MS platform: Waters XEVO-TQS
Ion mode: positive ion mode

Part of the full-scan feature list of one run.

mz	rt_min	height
220.643	2.97	3.1e6
149.563	2.97	3.0e6
236.331	2.97	2.7e6
163.843	2.97	2.5e6
145.849	2.97	2.4e6
84.818	3.01	4.5e6
84.946	3.01	4.0e6
117.864	3.01	3.9e6
220.835	3.01	3.4e6
177.099	3.01	3.3e6
182.286	3.01	3.3e6
126.381	3.01	3.2e6
87.572	3.01	3.1e6
177.227	3.01	2.7e6
130.223	3.01	2.7e6
157.952	3.01	2.3e6
85.331	3.01	1.9e6
126.125	3.04	5.1e6
125.869	3.04	5.0e6
125.612	3.04	4.9e6
68.551	3.04	3.2e6
223.653	3.04	3.2e6
224.421	3.04	3.0e6
195.221	3.04	2.7e6
223.204	3.04	2.7e6
179.340	3.04	2.4e6
100.509	3.04	2.2e6
145.977	3.04	1.7e6
125.997	3.08	7.1e6
125.805	3.08	6.0e6
126.189	3.08	5.8e6
125.933	3.08	5.3e6
126.317	3.08	5.0e6
151.036	3.08	3.7e6
292.936	3.08	3.5e6
150.588	3.08	2.8e6
100.637	3.08	2.6e6
150.780	3.08	2.5e6
101.021	3.11	3.7e6
102.174	3.11	2.5e6
